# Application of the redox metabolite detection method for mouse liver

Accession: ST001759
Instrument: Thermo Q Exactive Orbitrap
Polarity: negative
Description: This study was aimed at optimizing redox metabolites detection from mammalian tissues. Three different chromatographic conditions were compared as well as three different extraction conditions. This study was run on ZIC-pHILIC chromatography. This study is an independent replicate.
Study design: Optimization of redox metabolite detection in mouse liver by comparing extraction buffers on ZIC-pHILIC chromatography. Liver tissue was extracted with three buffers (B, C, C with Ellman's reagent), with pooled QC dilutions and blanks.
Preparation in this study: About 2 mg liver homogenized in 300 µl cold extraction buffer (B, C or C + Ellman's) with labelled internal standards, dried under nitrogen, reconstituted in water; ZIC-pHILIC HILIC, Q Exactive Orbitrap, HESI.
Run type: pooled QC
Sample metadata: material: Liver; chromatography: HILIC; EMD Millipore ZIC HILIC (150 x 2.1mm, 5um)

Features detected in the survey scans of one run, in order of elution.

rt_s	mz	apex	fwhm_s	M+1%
751	264.908	2.4e4	39	-
751	196.936	2.2e4	33	-
751	235.904	1.8e4	15	-
753	396.961	5.5e4	4	-
753	257.981	2.7e4	5	-
754	320.896	3.7e4	70	-
754	223.134	2.3e4	11	-
754	233.191	2.1e4	11	-
758	148.962	3.2e4	151	-
758	151.077	2.4e4	110	-
758	157.051	2.4e4	20	-
758	86.025	2.2e4	26	-
758	133.066	2.0e4	20	-
758	490.874	2.0e4	20	-
758	194.952	1.8e4	26	-
759	306.985	5.1e4	6	-
760	220.936	3.1e4	20	-
760	168.013	2.3e4	50	-
762	137.967	1.9e4	13	-
762	201.113	1.9e4	39	-
767	141.019	2.3e4	42	-
767	199.134	1.9e4	48	-
769	159.103	2.2e4	37	-
769	360.888	2.0e4	19	-
769	370.873	1.8e4	9	-
770	240.871	4.3e4	15	-
771	238.870	3.1e4	18	-
771	237.871	2.8e4	15	-
771	234.872	2.8e4	14	-
771	125.061	2.3e4	46	-
771	199.098	2.3e4	35	-
771	114.020	2.3e4	90	-
771	169.098	2.2e4	68	-
773	112.999	2.1e4	50	-
773	163.113	2.1e4	61	-
775	220.147	3.5e4	10	-
775	294.179	3.2e4	6	-
775	171.075	2.2e4	20	-
775	189.004	2.1e4	18	-
775	94.030	1.8e4	33	-
778	140.035	2.3e4	72	-
778	105.056	2.1e4	39	-
780	194.952	2.1e4	15	-
780	236.174	2.0e4	15	-
780	165.997	2.0e4	24	-
780	207.139	1.9e4	15	-
780	139.077	1.8e4	26	-
782	140.966	5.2e4	340	-
782	225.186	2.1e4	12	-
782	266.151	2.1e4	17	-
782	176.942	2.0e4	42	-
784	257.982	7.4e4	4	-
784	295.885	5.0e4	21	-
784	416.948	3.5e4	9	-
784	169.124	3.3e4	232	-
784	503.055	3.1e4	4	-
784	458.903	2.8e4	6	-
784	364.991	2.4e4	7	-
784	309.174	2.2e4	19	-
784	156.954	1.8e4	28	-
789	162.960	1.7e5	85	-
789	276.932	2.8e4	18	-
789	188.955	2.4e4	83	-
791	458.903	5.2e4	7	-
791	137.967	3.6e4	53	-
791	183.103	2.8e4	31	-
791	173.082	2.8e4	265	-
791	221.182	2.7e4	14	-
791	142.051	2.6e4	20	-
791	96.985	2.5e4	37	-
791	145.087	2.4e4	61	-
792	416.948	3.3e4	13	-
793	115.004	1.3e5	9	-
793	195.051	1.2e5	9	-
793	286.061	9.8e4	4	-
793	166.054	9.0e4	420	-
793	259.985	8.7e4	4	-
793	426.937	7.5e4	6	-
793	364.991	7.3e4	5	-
793	152.989	7.3e4	7	-
793	346.056	6.2e4	4	-
793	351.057	6.0e4	6	-
793	260.993	5.9e4	6	-
793	199.983	5.3e4	9	-
793	332.063	4.1e4	4	-
793	276.987	3.9e4	7	-
793	182.009	3.2e4	11	-
793	133.014	3.2e4	11	-
793	350.976	3.2e4	8	-
793	362.993	3.0e4	6	-
793	460.901	2.9e4	4	-
795	125.061	2.5e4	64	-
795	206.163	1.8e4	9	-
797	134.973	3.1e4	117	-
797	434.844	2.8e4	24	-
797	196.936	2.2e4	33	-
797	187.061	2.0e4	80	-
797	183.968	1.8e4	26	-
800	334.897	6.2e4	92	-
800	145.051	5.9e4	548	-
800	394.851	4.2e4	100	-
800	313.931	3.9e4	5	-
800	278.882	2.0e4	10	-
802	93.019	3.0e4	26	-
804	84.009	9.3e4	262	-
804	94.993	8.3e4	120	-
804	297.883	4.2e4	22	-
804	220.936	3.2e4	18	-
804	105.936	3.0e4	109	-
804	336.899	2.0e4	10	-
806	286.060	7.8e4	9	-
806	246.930	6.7e4	255	-
806	123.902	3.3e4	35	-
808	96.977	8.0e4	42	-
808	167.038	2.5e4	20	-
811	238.889	3.4e4	92	-
811	280.237	2.0e4	7	-
813	286.060	3.8e4	3	-
813	194.940	3.5e4	230	-
813	97.030	2.9e4	64	-
813	235.954	2.7e4	32	-
813	126.020	2.4e4	53	-
814	306.985	1.5e5	4	-
814	503.055	5.7e4	4	-
814	346.056	2.1e4	14	-
815	174.955	4.5e4	76	-
815	155.947	2.4e4	61	-
817	92.025	3.6e4	28	-
817	190.919	2.3e4	51	-
817	159.103	2.1e4	22	-
819	180.958	8.1e4	348	-
819	286.060	5.0e4	8	-
819	460.901	2.3e4	13	-
819	152.927	2.1e4	18	-
819	163.077	2.0e4	13	-
819	158.976	1.8e4	59	-
821	124.007	1.2e5	11	-
821	257.982	1.1e5	5	-
821	503.055	7.4e4	4	-
821	145.014	6.7e4	20	-
821	458.903	4.4e4	9	-
821	154.960	3.6e4	106	-
821	364.992	3.4e4	8	-
821	259.985	3.3e4	4	-
821	199.983	3.1e4	11	-
821	426.938	2.6e4	5	-
821	332.063	2.2e4	7	-
821	340.125	2.1e4	5	-
821	112.999	2.0e4	49	-
821	260.992	1.8e4	5	-
821	304.061	1.8e4	9	-
821	118.952	1.8e4	23	-
826	122.968	1.4e5	127	-
826	213.982	8.8e4	27	-
826	198.954	6.3e4	351	-
826	288.887	3.0e4	17	-
826	346.878	2.3e4	23	-
826	201.113	2.1e4	60	-
826	176.942	1.9e4	44	-
828	298.914	3.4e4	78	-
828	172.917	2.5e4	92	-
828	140.035	2.0e4	32	-
828	162.093	1.8e4	15	-
830	156.955	1.9e4	9	-
832	407.902	1.8e4	20	-
835	194.906	1.4e5	12	-
835	116.929	1.1e5	18	-
835	272.883	2.3e4	20	-
835	145.087	2.0e4	13	-
837	235.121	6.1e4	95	-
837	239.140	3.3e4	34	-
837	340.204	2.7e4	12	-
837	416.842	2.1e4	10	-
837	159.103	2.1e4	17	-
837	235.904	2.0e4	7	-
839	292.892	2.2e4	11	-
839	163.113	2.1e4	30	-
839	260.929	2.0e4	38	-
839	119.035	2.0e4	17	-
839	199.134	1.9e4	35	-
839	133.014	1.8e4	14	-
840	232.925	8.8e4	67	-
840	173.958	6.0e4	145	-
840	107.934	2.0e4	48	-
842	153.092	2.4e4	167	-
842	141.019	2.2e4	49	-
842	94.030	2.1e4	42	-
842	126.020	2.0e4	38	-
844	138.942	2.6e4	114	-
844	332.897	1.9e4	23	-
844	105.056	1.8e4	16	-
845	154.947	1.8e5	170	-
845	122.968	1.4e5	239	-
845	286.061	2.5e4	5	-
847	285.038	2.4e4	8	-
847	167.038	1.8e4	43	-
848	93.019	3.2e4	8	-
848	313.186	2.6e4	15	-
848	165.997	2.3e4	14	-
848	357.027	2.2e4	6	-
848	197.958	1.9e4	56	-
850	185.091	3.3e4	20	-
850	299.044	2.5e4	8	-
850	166.023	2.5e4	77	-
850	130.051	2.0e4	45	-
851	179.056	2.2e4	24	-
851	391.003	2.0e4	17	-
853	306.985	1.1e5	5	-
853	396.960	1.1e5	6	16
853	257.981	6.5e4	3	-
853	295.885	4.5e4	15	-
853	177.029	2.7e4	14	-
853	199.983	2.1e4	11	-
853	96.960	1.9e4	21	-
854	225.186	1.9e4	9	-
854	223.077	1.8e4	11	-
856	96.977	6.6e4	9	-
856	96.985	2.5e4	26	-
856	221.155	1.9e4	6	-
859	277.145	2.3e4	12	-
859	165.997	2.0e4	24	-
859	251.016	1.8e4	9	-
859	93.019	1.8e4	11	-
860	306.985	1.3e5	3	-
860	257.981	6.3e4	3	-
860	458.903	5.0e4	3	-
860	286.060	3.6e4	3	-
860	364.991	3.4e4	3	-
860	177.029	2.8e4	6	-
860	151.077	2.7e4	35	-
860	131.071	2.3e4	56	-
860	125.097	2.2e4	26	-
862	116.035	2.3e4	174	-
863	392.864	2.1e4	5	-
863	247.912	1.8e4	4	-
865	288.887	2.8e4	12	-
865	96.009	2.6e4	87	-
865	235.905	2.1e4	9	-
868	157.051	2.3e4	32	-
868	179.056	2.3e4	27	-
868	199.134	2.1e4	72	-
869	190.919	2.3e4	48	-
869	197.155	1.9e4	6	-
871	244.906	5.8e4	97	-
871	166.958	2.5e4	11	-
872	196.936	2.8e4	29	-
872	149.061	2.0e4	18	-
872	280.236	1.8e4	4	-
872	145.087	1.8e4	27	-
872	233.191	1.8e4	5	-
873	286.922	2.1e4	8	-
874	78.959	2.1e4	53	-
874	257.925	1.9e4	9	-
874	159.103	1.8e4	23	-
875	211.134	2.1e4	44	-
875	158.976	2.1e4	32	-
875	125.061	1.9e4	42	-
875	172.106	1.8e4	8	-
877	201.113	1.8e4	36	-
878	294.904	6.6e4	220	-
878	213.143	2.0e4	107	-
878	118.952	1.9e4	6	-
878	410.837	1.8e4	11	-
880	144.976	2.5e4	174	-
880	258.891	2.2e4	5	-
881	257.981	9.0e4	4	-
881	503.055	6.3e4	3	-
881	213.982	5.9e4	12	-
881	458.902	5.8e4	3	-
881	124.007	5.4e4	6	-
881	364.991	4.5e4	3	-
881	198.990	4.1e4	6	-
881	286.060	4.1e4	3	-
881	259.984	3.3e4	3	-
881	332.063	3.2e4	2	-
881	416.947	3.1e4	8	-
881	346.056	2.8e4	4	-
881	169.098	2.4e4	61	-
881	460.900	2.1e4	4	-
881	251.016	1.9e4	9	-
883	162.960	1.7e5	98	-
884	410.960	5.5e4	22	20
886	173.104	2.6e4	21	-
886	130.051	2.5e4	12	-
886	126.020	2.1e4	27	-
886	183.968	1.9e4	18	-
886	165.997	1.8e4	6	-
887	114.020	3.0e4	30	-
887	434.844	2.6e4	18	-
887	316.894	2.2e4	8	-
887	163.113	2.1e4	23	-
887	123.045	1.8e4	12	-
889	396.960	1.0e5	3	-
889	257.982	3.6e4	4	-
889	93.019	3.5e4	36	-
889	197.958	2.0e4	9	-
889	105.056	2.0e4	14	-
890	268.925	2.6e4	8	-
890	207.139	2.2e4	74	-
893	168.013	2.4e4	53	-
893	123.009	2.2e4	63	-
893	96.960	1.9e4	27	-
895	257.981	3.7e4	3	-
895	108.046	2.3e4	41	-
895	286.921	2.2e4	12	-
895	141.056	1.8e4	30	-
896	165.997	2.5e4	29	-
896	96.985	1.9e4	42	-
896	235.905	1.9e4	15	-
896	179.989	1.9e4	11	-
899	93.019	3.2e4	6	-
899	139.077	2.2e4	12	-
899	130.051	2.0e4	9	-
901	306.986	1.7e5	3	-
901	176.028	1.6e5	9	-
901	115.004	9.6e4	18	-
901	257.981	7.6e4	4	-
901	503.055	4.8e4	3	-
901	458.903	4.6e4	5	-
901	312.915	4.1e4	54	-
901	416.947	3.7e4	4	-
901	297.883	3.1e4	5	-
901	198.990	3.0e4	14	-
901	397.964	2.9e4	5	-
901	105.936	2.7e4	60	-
901	235.954	2.7e4	13	-
901	312.902	2.4e4	14	-
901	460.901	2.4e4	3	-
901	259.984	2.4e4	5	-
901	187.061	2.1e4	26	-
901	426.938	2.1e4	3	-
901	286.921	2.0e4	3	-
901	346.056	1.9e4	5	-
902	176.942	2.1e4	69	-
904	93.019	3.2e4	6	-
905	86.025	2.0e4	36	-
905	167.038	1.8e4	15	-
905	278.881	1.8e4	5	-
907	74.991	7.6e4	364	-
907	190.919	2.0e4	11	-
907	145.087	1.9e4	20	-
907	322.863	1.8e4	5	-
907	125.061	1.8e4	12	-
907	416.843	1.8e4	5	-
908	179.056	2.7e4	12	-
908	276.932	2.0e4	5	-
911	280.873	1.9e4	8	-
914	257.982	1.1e5	3	-
914	286.060	4.2e4	4	-
914	503.055	4.1e4	3	-
914	152.989	3.9e4	9	-
914	458.903	3.6e4	3	-
914	364.991	3.4e4	6	-
914	426.937	2.9e4	5	-
914	259.984	2.8e4	3	-
914	332.063	2.6e4	6	-
914	362.993	2.2e4	8	-
914	138.942	1.9e4	18	-
914	211.134	1.9e4	8	-
914	213.982	1.8e4	12	-
914	119.035	1.8e4	24	-
916	154.948	1.3e5	77	-
916	400.868	2.9e4	29	-
916	223.134	2.5e4	9	-
916	125.061	1.8e4	12	-
916	96.985	1.8e4	6	-
917	96.977	7.7e4	50	-
917	125.097	2.1e4	56	-
917	139.077	2.1e4	12	-
917	166.044	1.9e4	29	-
919	94.993	1.6e5	77	-
919	152.035	3.1e4	233	-
919	213.143	1.9e4	15	-
919	173.118	1.9e4	21	-
923	80.965	1.2e5	26	-
923	416.947	3.7e4	11	-
925	344.854	3.1e4	4	-
925	190.919	2.3e4	29	-
925	133.066	1.8e4	17	-
925	276.932	1.8e4	14	-
926	220.936	2.8e4	10	-
926	134.973	2.5e4	68	-
926	159.103	1.9e4	47	-
926	166.023	1.8e4	17	-
928	239.140	3.5e4	17	-
928	362.855	2.5e4	5	-
928	168.013	2.5e4	116	-
928	135.945	2.5e4	27	-
928	105.056	2.2e4	38	-
928	187.061	2.2e4	15	-
928	167.038	1.8e4	23	-
929	154.087	2.9e4	81	-
929	93.019	2.7e4	12	-
929	416.842	2.2e4	8	-
931	166.958	2.6e4	72	-
931	145.087	2.1e4	12	-
931	188.955	2.0e4	18	-
933	130.051	1.9e4	18	-
933	257.925	1.8e4	5	-
933	166.015	1.8e4	15	-
